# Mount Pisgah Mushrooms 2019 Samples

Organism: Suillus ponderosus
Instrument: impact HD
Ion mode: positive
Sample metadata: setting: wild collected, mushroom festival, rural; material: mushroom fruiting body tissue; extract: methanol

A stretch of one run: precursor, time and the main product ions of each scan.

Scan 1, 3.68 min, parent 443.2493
Ion m/z	Rel. Int.
443.2472	1000
440.2781	73
426.2468	86
425.2379	173
415.2470	61
390.2187	48
380.2118	48
379.2342	53
251.1444	81
199.0680	63
197.0866	55
146.0588	54
145.0085	49
136.0363	321

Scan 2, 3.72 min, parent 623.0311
Ion m/z	Rel. Int.
623.0316	1000
558.0149	280
541.0067	93
540.0036	934
477.9849	327
475.9888	161
457.9734	58
455.9826	168
415.9658	126
413.9700	153
393.9634	190
351.9510	61
331.9439	87
289.9299	68

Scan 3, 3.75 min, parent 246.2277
Ion m/z	Rel. Int.
246.2280	1000
244.1902	28
229.2193	24
228.2163	214
202.1970	57
184.1866	28
128.0377	10
106.0592	104
102.0641	64
91.0264	17
89.0502	11
88.0466	110
71.0552	10
70.0333	58

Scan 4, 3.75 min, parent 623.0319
Ion m/z	Rel. Int.
623.0320	1000
558.0167	218
541.0073	102
540.0044	793
477.9847	310
475.9883	148
457.9785	52
455.9826	166
415.9673	90
413.9720	120
393.9628	160
351.9523	62
331.9435	84
289.9316	42

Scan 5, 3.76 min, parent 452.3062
Ion m/z	Rel. Int.
452.3069	1000
409.3186	21
408.3127	42
407.3030	101
406.3000	402
388.2913	15
157.0586	19
156.0547	381
141.1035	37
136.0390	19
112.0612	49
111.0283	22
110.0442	343
95.0318	29

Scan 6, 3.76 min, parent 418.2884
Ion m/z	Rel. Int.
418.2892	1000
379.0645	32
348.2040	47
330.1989	149
312.1896	36
188.0351	35

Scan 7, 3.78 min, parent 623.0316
Ion m/z	Rel. Int.
623.0314	1000
558.0136	270
541.0040	75
540.0037	841
477.9868	335
475.9897	163
457.9772	44
455.9832	146
415.9638	108
413.9709	111
393.9644	218
351.9502	89
331.9444	97
289.9313	67

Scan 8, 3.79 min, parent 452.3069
Ion m/z	Rel. Int.
449.2628	100
406.3022	136
348.2075	108
331.1995	77
330.1948	76
251.1481	119
197.0596	77
156.0580	84
136.0364	101
106.0433	111
105.0431	1000
86.0672	130

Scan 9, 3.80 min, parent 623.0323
Ion m/z	Rel. Int.
623.0308	1000
558.0164	285
541.0098	72
540.0042	858
477.9852	299
475.9888	185
457.9772	39
455.9815	142
415.9659	116
413.9714	107
393.9638	145
351.9507	56
331.9450	110
289.9306	57

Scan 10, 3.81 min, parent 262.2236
Ion m/z	Rel. Int.
262.2236	355
244.2142	31
215.2027	153
214.1999	1000
118.0600	98
88.0465	251

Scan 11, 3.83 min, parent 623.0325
Ion m/z	Rel. Int.
623.0308	1000
558.0157	308
541.0062	109
540.0043	972
477.9848	377
475.9895	223
457.9762	60
455.9811	215
415.9647	174
413.9704	127
393.9644	237
351.9510	101
331.9438	115
289.9320	58

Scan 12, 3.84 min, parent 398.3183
Ion m/z	Rel. Int.
398.3189	1000
396.2169	43
380.3105	51
340.2710	47
337.2332	43
274.1422	45
242.1974	56
228.1824	122
201.1851	138
200.1816	477
182.1714	333
172.1136	60
158.0956	212
123.0176	53

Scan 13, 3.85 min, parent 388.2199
Ion m/z	Rel. Int.
388.2198	1000
285.1576	25
284.1516	62
266.1447	17
194.1379	16
137.0445	18
106.0445	17
105.0426	432
103.0239	14

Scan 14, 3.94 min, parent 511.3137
Ion m/z	Rel. Int.
511.3141	1000
509.2899	49
465.3134	39
285.1542	158
284.1518	815
284.1134	28
266.1402	56
163.0479	32
140.0477	29
132.0775	25
86.0659	41

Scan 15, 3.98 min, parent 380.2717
Ion m/z	Rel. Int.
380.2718	376
378.2943	30
337.1914	73
297.0015	32
232.0949	61
183.1387	122
182.1340	1000
130.9766	40
95.0570	64
70.0310	44

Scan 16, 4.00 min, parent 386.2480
Ion m/z	Rel. Int.
386.2491	375
230.1238	221
184.1138	114
166.0989	62
162.0560	55
137.0385	123
136.0376	1000
121.0759	62
119.0128	55

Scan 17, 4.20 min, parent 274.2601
Ion m/z	Rel. Int.
274.2607	1000
257.2520	28
256.2495	167
230.2317	26
212.2190	10
106.0590	70
105.0437	6
102.0638	36
88.0463	79
70.0329	19

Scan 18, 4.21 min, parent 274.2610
Ion m/z	Rel. Int.
274.2608	1000
257.2533	21
256.2492	184
230.2315	36
212.2198	15
106.0596	85
102.0639	41
91.0241	7
88.0469	101
85.0716	8
71.0537	6
70.0329	24

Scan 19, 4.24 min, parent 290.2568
Ion m/z	Rel. Int.
290.2558	444
272.2446	55
243.2364	139
242.2324	1000
122.0561	33
118.0604	66
88.0466	155

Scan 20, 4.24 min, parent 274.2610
Ion m/z	Rel. Int.
274.2607	1000
257.2553	23
256.2492	161
230.2314	25
212.2202	17
106.0617	47
102.0667	28
88.0461	122
79.0240	19
70.0339	23

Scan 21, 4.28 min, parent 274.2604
Ion m/z	Rel. Int.
274.2602	1000
272.2448	69
256.2481	312
255.2365	180
254.2331	845
235.1573	61
212.9281	44
153.0691	41
131.0635	41
106.0594	178
100.0491	114
97.0375	41
88.0463	75
86.0307	49

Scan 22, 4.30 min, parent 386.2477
Ion m/z	Rel. Int.
386.2475	550
137.0410	115
136.0379	1000
123.0909	38

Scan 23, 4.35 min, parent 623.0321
Ion m/z	Rel. Int.
623.0318	1000
558.0151	238
541.0065	67
540.0031	824
477.9860	280
475.9883	165
457.9796	49
455.9828	127
415.9649	123
413.9697	103
393.9633	144
351.9508	61
331.9439	64
289.9315	58

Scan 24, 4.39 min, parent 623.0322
Ion m/z	Rel. Int.
623.0311	1000
558.0142	217
541.0061	87
540.0042	750
477.9848	255
475.9896	140
457.9777	46
455.9826	124
415.9656	100
413.9711	105
393.9623	148
351.9514	68
331.9444	67
289.9315	51

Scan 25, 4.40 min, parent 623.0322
Ion m/z	Rel. Int.
623.0322	1000
558.0147	259
541.0076	83
540.0036	843
477.9861	305
475.9904	178
457.9793	49
455.9819	165
415.9661	117
413.9699	115
393.9640	167
351.9512	61
331.9451	92
289.9314	54

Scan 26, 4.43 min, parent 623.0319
Ion m/z	Rel. Int.
623.0320	1000
558.0150	295
541.0067	103
540.0044	919
477.9853	307
475.9895	195
457.9787	61
455.9825	167
415.9659	111
413.9713	123
393.9631	221
351.9500	89
331.9441	98
289.9313	60

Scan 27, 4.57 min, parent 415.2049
Ion m/z	Rel. Int.
135.0564	134
120.0630	162
119.0596	1000
117.0436	37
107.0586	106
91.0254	61

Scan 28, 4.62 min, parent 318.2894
Ion m/z	Rel. Int.
318.2891	245
300.2762	693
283.2689	153
282.2668	1000
271.2707	91
270.2668	314
264.2539	232
254.2683	158
252.2556	156
121.0748	96
111.0886	66
109.0708	66
95.0574	138
79.0214	60

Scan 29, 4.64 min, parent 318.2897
Ion m/z	Rel. Int.
318.2882	177
301.2794	58
300.2781	397
283.2688	205
282.2661	1000
270.2668	364
265.2462	78
264.2548	337
254.2701	230
252.2528	234
95.0570	74
93.0409	63
81.0406	57
60.0118	63

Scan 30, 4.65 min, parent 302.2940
Ion m/z	Rel. Int.
302.2921	1000
300.2786	53
286.0986	51
284.2758	108
282.2672	92
195.0425	86
88.0449	52

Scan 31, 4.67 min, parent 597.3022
Ion m/z	Rel. Int.
339.2700	33
338.2673	260
337.2638	1000
335.0634	53
263.2225	66
261.0225	51
173.0004	54
154.9879	149
137.1087	31
109.0742	37
98.9567	61
95.0574	58
81.0397	31

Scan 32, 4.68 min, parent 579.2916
Ion m/z	Rel. Int.
338.2647	91
337.2633	306
317.0533	91
264.2298	46
263.2242	276
245.2130	129
163.1285	56
161.1109	42
154.9883	1000
149.1099	56
123.0915	38
109.0748	102
98.9558	112
95.0567	60

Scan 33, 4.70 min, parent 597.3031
Ion m/z	Rel. Int.
338.2677	184
337.2649	1000
335.0613	38
263.2231	48
261.0279	74
172.9989	53
154.9889	208
137.1054	35
133.0761	33
107.0581	37
98.9572	68
95.0574	56

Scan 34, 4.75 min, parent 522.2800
Ion m/z	Rel. Int.
350.2609	143
338.2665	250
337.2635	1000
263.2232	98
245.2104	56
173.0008	197
154.9889	171
121.0756	52
109.0742	50
106.0226	42
98.9557	114
95.0571	81
88.0097	111
81.0396	48

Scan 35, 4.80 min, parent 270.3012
Ion m/z	Rel. Int.
270.3017	1000
226.2383	56
186.2014	311
185.1893	34
136.0363	59
121.0417	35
97.0732	53
95.0563	39

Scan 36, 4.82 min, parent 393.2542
Ion m/z	Rel. Int.
393.2531	620
351.1736	185
334.1684	110
333.1643	863
327.1719	104
319.1472	41
316.1557	296
315.1518	1000
309.1630	87
291.1519	51
225.0673	63
149.1097	62
123.0919	57
109.0732	47

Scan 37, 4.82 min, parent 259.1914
Ion m/z	Rel. Int.
199.1279	112
185.1130	211
173.1123	422
171.0955	250
159.0947	475
157.0792	112
143.0626	321
133.0766	1000
131.0610	774
129.0455	232
128.0377	120
117.0438	688
105.0423	881
91.0264	250

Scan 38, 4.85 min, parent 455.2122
Ion m/z	Rel. Int.
455.2117	1000
437.2008	143
375.2408	203
337.2560	71
336.2560	176
335.2461	626
315.1529	81
194.9831	521
147.0945	61
135.0933	61
121.0769	78
120.9410	121
109.0736	115
107.0579	65

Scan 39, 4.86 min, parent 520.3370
Ion m/z	Rel. Int.
520.3355	137
502.3260	40
185.0574	51
184.0534	1000
124.9752	62
104.0790	224
86.0669	54

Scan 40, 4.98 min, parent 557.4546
Ion m/z	Rel. Int.
557.4547	1000
539.4440	88
521.4329	71
445.3233	104
387.3205	66
375.3178	109
317.2336	70
189.1435	99
175.1276	100
161.1104	72
145.0772	72
135.0933	67
119.0603	68
109.0749	77

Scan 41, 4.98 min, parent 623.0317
Ion m/z	Rel. Int.
623.0317	1000
558.0148	240
541.0060	81
540.0034	812
477.9860	325
475.9898	172
457.9831	47
455.9805	119
415.9651	92
413.9710	123
393.9619	167
351.9503	60
331.9438	90
289.9298	52

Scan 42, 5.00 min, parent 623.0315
Ion m/z	Rel. Int.
623.0322	1000
558.0161	250
541.0035	91
540.0038	786
477.9862	324
475.9897	180
457.9796	51
455.9851	167
415.9670	82
413.9694	92
393.9631	166
351.9513	74
331.9428	84
289.9295	44

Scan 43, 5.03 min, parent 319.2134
Ion m/z	Rel. Int.
319.2129	1000
317.1707	331
301.1985	117
265.1722	42
262.1036	41
179.1240	216
155.0433	42
146.9723	53
135.0569	56
107.0577	67
105.0415	67
97.9412	51

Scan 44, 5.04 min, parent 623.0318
Ion m/z	Rel. Int.
623.0322	1000
558.0133	255
541.0095	80
540.0031	848
477.9861	313
475.9876	159
457.9796	40
455.9824	150
415.9657	118
413.9709	101
393.9652	193
351.9528	61
331.9451	93
289.9307	66

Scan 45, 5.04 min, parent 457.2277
Ion m/z	Rel. Int.
457.2274	1000
440.2180	59
439.2144	139
377.2576	71
338.2634	120
337.2629	546
336.1783	87
335.1802	182
194.9841	393
194.0823	55
176.9705	73
161.1095	53
133.0755	60
120.9407	123

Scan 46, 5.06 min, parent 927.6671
Ion m/z	Rel. Int.
633.4328	49
632.4270	156
631.4238	409
613.4163	106
471.1568	52
371.2009	64
354.1957	191
353.1908	1000
341.1969	659
337.2610	50
337.1659	197
336.1823	218
335.1800	864
317.1685	136

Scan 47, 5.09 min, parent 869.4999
Ion m/z	Rel. Int.
457.2274	149
417.2333	159
338.2674	229
337.2643	1000
264.2260	98
263.2235	524
246.2136	47
245.2105	181
173.0004	106
163.1266	38
154.9882	434
151.1266	43
149.1098	36
98.9559	69

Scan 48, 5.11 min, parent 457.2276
Ion m/z	Rel. Int.
457.2277	1000
440.2218	29
439.2197	140
378.2592	34
377.2593	117
359.2466	37
339.2731	49
338.2672	138
337.2643	577
335.1889	29
194.9842	377
120.9406	122
109.0744	28
81.0409	28

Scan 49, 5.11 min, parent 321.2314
Ion m/z	Rel. Int.
321.2308	302
319.1912	40
265.1652	246
193.1382	46
180.1259	100
179.1225	1000
135.0560	35
123.0551	510
119.0570	67
109.0367	62
105.0419	32
95.0584	31

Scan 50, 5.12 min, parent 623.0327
Ion m/z	Rel. Int.
623.0321	1000
558.0153	280
541.0062	100
540.0041	823
477.9849	331
475.9891	190
455.9823	190
415.9641	103
413.9706	118
393.9619	168
353.9468	44
351.9514	46
331.9451	94
329.9459	41

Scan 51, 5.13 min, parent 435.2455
Ion m/z	Rel. Int.
338.2665	235
337.2634	1000
263.2237	339
245.2114	188
173.0003	182
154.9881	688
135.0932	135
133.0792	114
123.0907	164
121.0750	134
109.0740	341
98.9564	780
95.0570	316
81.0391	149

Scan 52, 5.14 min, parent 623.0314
Ion m/z	Rel. Int.
623.0309	1000
558.0165	248
541.0052	86
540.0025	825
477.9857	320
475.9911	180
457.9757	56
455.9841	154
415.9677	91
413.9724	105
393.9647	198
351.9502	67
331.9426	72
289.9326	38

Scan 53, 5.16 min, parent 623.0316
Ion m/z	Rel. Int.
623.0319	1000
558.0127	212
541.0059	64
540.0043	772
477.9843	268
475.9891	149
457.9772	60
455.9835	151
415.9666	82
413.9688	97
393.9614	131
351.9534	56
331.9447	83
289.9324	56

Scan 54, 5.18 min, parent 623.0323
Ion m/z	Rel. Int.
623.0316	1000
558.0144	296
541.0067	94
540.0046	874
477.9851	389
475.9899	179
455.9819	169
415.9683	124
413.9709	135
393.9651	169
353.9445	63
351.9504	65
331.9427	129
289.9322	62

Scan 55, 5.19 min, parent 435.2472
Ion m/z	Rel. Int.
338.2657	239
337.2633	1000
263.2227	244
245.2111	109
173.0002	165
161.1102	110
154.9877	752
149.1123	119
133.0778	156
123.0903	154
109.0739	249
98.9559	536
95.0564	257
81.0392	259

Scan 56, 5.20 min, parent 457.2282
Ion m/z	Rel. Int.
457.2286	1000
455.2197	92
439.2130	155
377.2579	157
359.2466	86
337.2625	482
337.1901	72
263.2172	48
207.1574	52
194.9833	286
133.0757	90
120.9397	86
109.0742	92
107.0544	78

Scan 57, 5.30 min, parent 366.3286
Ion m/z	Rel. Int.
366.3279	175
308.2528	125
307.2517	1000
133.0739	38
109.0747	58
107.0584	33
99.0159	44
95.0543	45
81.0408	89

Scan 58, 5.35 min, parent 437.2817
Ion m/z	Rel. Int.
437.2809	1000
375.2385	91
340.2841	76
339.2751	98
338.2636	104
337.2612	349
245.2162	61
154.9881	377
135.0944	71
121.0750	61
109.0737	129
98.9562	268
95.0571	92
81.0405	112

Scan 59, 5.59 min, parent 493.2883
Ion m/z	Rel. Int.
493.2890	1000
406.3978	52
353.1910	40
335.1835	42

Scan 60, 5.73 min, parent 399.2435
Ion m/z	Rel. Int.
399.2432	1000
381.2282	115
300.1062	63
177.0701	47

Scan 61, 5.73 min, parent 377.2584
Ion m/z	Rel. Int.
377.2586	1000
375.2975	60
337.1947	77
251.1632	49
250.1577	52
195.0960	51
159.0933	61
157.0804	61
149.1112	130
130.9771	51
121.0763	70
109.0736	75
95.0570	107
93.0407	50

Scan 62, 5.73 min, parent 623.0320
Ion m/z	Rel. Int.
623.0320	1000
558.0142	257
541.0041	79
540.0029	903
477.9867	332
475.9887	208
457.9789	65
455.9821	177
415.9664	107
413.9699	115
393.9637	201
351.9511	49
331.9432	90
289.9302	76

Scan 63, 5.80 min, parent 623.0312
Ion m/z	Rel. Int.
623.0305	1000
558.0164	254
541.0058	109
540.0036	775
477.9845	323
475.9883	162
457.9754	42
455.9840	137
415.9679	113
413.9689	107
393.9629	180
351.9497	53
331.9427	50
289.9298	61

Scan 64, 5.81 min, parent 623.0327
Ion m/z	Rel. Int.
623.0311	1000
558.0152	284
541.0056	66
540.0032	875
478.9842	43
477.9866	309
475.9891	187
455.9840	154
415.9656	105
413.9699	127
393.9645	166
351.9505	71
331.9433	83
289.9272	56

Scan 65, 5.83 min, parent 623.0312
Ion m/z	Rel. Int.
623.0317	1000
558.0137	287
541.0073	116
540.0035	879
477.9854	290
475.9901	188
457.9798	72
455.9819	205
415.9670	139
413.9721	124
393.9631	172
351.9503	61
331.9436	90
289.9299	58

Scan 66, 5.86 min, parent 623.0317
Ion m/z	Rel. Int.
623.0309	1000
558.0175	285
541.0082	91
540.0037	808
478.9855	57
477.9857	320
475.9883	204
455.9826	176
415.9672	96
413.9704	116
393.9631	179
351.9509	71
331.9444	86
289.9300	62

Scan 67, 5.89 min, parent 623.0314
Ion m/z	Rel. Int.
623.0312	1000
558.0166	235
541.0054	87
540.0045	914
477.9856	314
475.9900	175
457.9770	72
455.9816	154
415.9658	110
413.9710	142
393.9631	195
351.9524	69
331.9439	107
289.9306	56

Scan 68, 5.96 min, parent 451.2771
Ion m/z	Rel. Int.
451.2774	640
263.2198	45
192.0215	84
191.0124	1000

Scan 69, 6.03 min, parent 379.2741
Ion m/z	Rel. Int.
379.2719	1000
377.3046	37
338.2031	53
337.1927	153
171.0964	32
159.0956	82
157.0782	94
121.0761	48
95.0561	35

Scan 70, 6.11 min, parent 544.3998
Ion m/z	Rel. Int.
544.3975	70
513.3755	237
512.3683	1000
501.1845	66
308.1725	69
282.1179	48
250.0902	44
238.0921	161
236.1177	45
199.0987	131
198.0941	975
135.0588	41
129.0278	66
104.0817	60

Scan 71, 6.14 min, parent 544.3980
Ion m/z	Rel. Int.
544.3981	183
514.3685	67
513.3714	366
512.3702	1000
410.3324	83
377.2477	50
376.2417	58
320.1736	47
308.1767	75
240.1062	76
238.0925	192
224.0768	87
199.0963	54
198.0933	561

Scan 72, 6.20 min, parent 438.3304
Ion m/z	Rel. Int.
438.3303	678
407.3048	355
406.3038	1000
270.1704	55
234.1352	61
202.1013	86
201.0958	240
200.0880	136
186.0721	225
173.1024	42
158.0734	42
154.9896	53
147.0457	45
146.0742	114

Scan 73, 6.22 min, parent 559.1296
Ion m/z	Rel. Int.
559.1297	1000
557.3591	17
410.2953	44
409.2908	116
319.1776	22
299.0543	17
273.1554	27
225.0404	19
223.0470	19
221.1214	18
205.0907	52
203.0773	20
176.0471	22
158.9442	18

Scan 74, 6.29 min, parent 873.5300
Ion m/z	Rel. Int.
871.7067	66
870.6988	117
505.2870	32
485.2634	93
463.2787	43
437.1861	81
433.2232	48
185.0607	39
184.0534	1000
160.9594	106

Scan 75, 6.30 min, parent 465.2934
Ion m/z	Rel. Int.
465.2932	361
463.2846	62
436.2841	62
435.2775	251
434.2733	46
406.2740	134
405.2685	303
297.1337	38
206.0318	115
205.0296	1000
193.0278	46
192.0202	87
175.0164	132
162.0080	43

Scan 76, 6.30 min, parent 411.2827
Ion m/z	Rel. Int.
411.2844	136
219.0851	56
205.0663	72
193.0666	107
177.1436	52
167.0500	89
161.1119	52
154.0358	82
153.0322	1000
147.0951	54
138.0063	56
135.0938	97
123.0182	56
109.0742	60

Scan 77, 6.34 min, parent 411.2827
Ion m/z	Rel. Int.
411.2822	134
259.1223	62
231.0956	65
205.0694	92
193.0694	114
191.0489	78
189.0718	77
181.0701	62
154.0358	80
153.0319	1000
149.1098	95
121.0768	98
109.0742	74
95.0557	74

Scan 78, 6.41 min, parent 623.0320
Ion m/z	Rel. Int.
623.0315	1000
558.0154	278
541.0084	91
540.0040	911
477.9854	341
475.9888	192
457.9771	55
455.9822	167
415.9677	115
413.9706	104
395.9574	64
393.9629	166
351.9526	74
331.9437	141

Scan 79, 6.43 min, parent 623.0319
Ion m/z	Rel. Int.
623.0320	1000
558.0146	279
541.0068	91
540.0039	870
477.9857	337
475.9892	211
455.9819	163
415.9663	112
413.9698	133
393.9649	225
353.9457	51
351.9509	86
331.9451	105
291.9289	55

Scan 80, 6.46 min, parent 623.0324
Ion m/z	Rel. Int.
623.0316	1000
558.0146	257
541.0073	73
540.0033	801
477.9850	329
475.9894	179
455.9834	129
415.9643	98
413.9702	120
393.9647	190
353.9474	40
351.9547	45
331.9432	90
269.9243	45

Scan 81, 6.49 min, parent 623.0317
Ion m/z	Rel. Int.
623.0321	1000
558.0167	230
541.0052	146
540.0045	788
478.9812	56
477.9858	349
475.9909	209
455.9831	164
415.9671	118
413.9724	95
393.9634	198
351.9506	60
331.9429	84
289.9309	50

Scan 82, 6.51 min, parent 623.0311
Ion m/z	Rel. Int.
623.0318	1000
558.0139	277
541.0065	77
540.0035	866
477.9848	324
475.9891	163
457.9774	71
455.9820	159
415.9662	105
413.9722	115
393.9625	176
351.9505	60
331.9438	95
269.9235	45

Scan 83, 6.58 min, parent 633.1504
Ion m/z	Rel. Int.
633.1486	1000
631.4833	19
480.2257	11
373.0904	13
365.0908	11
357.0576	28
300.0517	12
299.0490	22
286.9911	14
225.0321	11

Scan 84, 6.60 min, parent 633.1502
Ion m/z	Rel. Int.
633.1494	1000
631.4142	13
630.4647	10
358.0622	16
357.0598	20
356.0607	17
355.0629	18
301.0509	13
284.9938	12
225.0436	19
223.0446	16
191.0192	9
184.9600	11
184.8685	10

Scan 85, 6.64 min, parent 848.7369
Ion m/z	Rel. Int.
848.7433	1000
846.7242	168
845.6807	40
587.5092	64
586.5064	166
585.4921	35
584.4888	166
568.4932	34
500.3833	57
498.3733	66
480.3632	27
457.2130	27
236.1335	92
184.0548	81

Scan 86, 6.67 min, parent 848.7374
Ion m/z	Rel. Int.
848.7366	1000
846.7224	145
587.5115	53
586.5076	96
585.4892	68
584.4868	58
501.3897	26
500.3848	68
499.3849	57
498.3715	81
480.3600	35
437.1852	43
236.1332	27
184.0513	51

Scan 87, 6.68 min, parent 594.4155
Ion m/z	Rel. Int.
563.3913	143
562.3853	235
521.3774	42
520.3786	75
518.3972	39
426.2576	53
327.3284	56
310.2999	68
302.1300	41
249.1173	311
248.1131	1000
204.1199	58
172.0892	54
105.0423	148

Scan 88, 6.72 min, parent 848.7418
Ion m/z	Rel. Int.
848.7389	1000
846.7219	117
587.5055	35
586.5024	178
585.4821	47
584.4870	63
568.4968	44
500.3892	57
498.3745	41
480.3669	39
236.1344	59
185.0569	31
184.0525	54
175.0387	30

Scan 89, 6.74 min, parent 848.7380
Ion m/z	Rel. Int.
848.7397	1000
846.7175	102
846.5750	25
587.4950	36
586.5017	108
585.4979	32
584.4872	120
500.3850	47
498.3751	73
343.1273	20
236.1382	43
184.0534	56

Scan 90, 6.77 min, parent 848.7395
Ion m/z	Rel. Int.
848.7375	1000
846.7184	138
587.5010	41
586.5022	134
585.4921	33
584.4881	76
500.3829	49
499.3743	29
498.3689	85
461.1974	22
437.1841	22
413.2554	22
236.1310	41
184.0535	28

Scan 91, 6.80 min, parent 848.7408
Ion m/z	Rel. Int.
848.7384	1000
846.7286	88
845.5945	29
587.5078	46
586.4976	95
584.4827	75
568.4852	35
566.4727	21
500.3817	38
498.3813	72
483.3751	19
365.0891	25
236.1340	66
184.0551	45
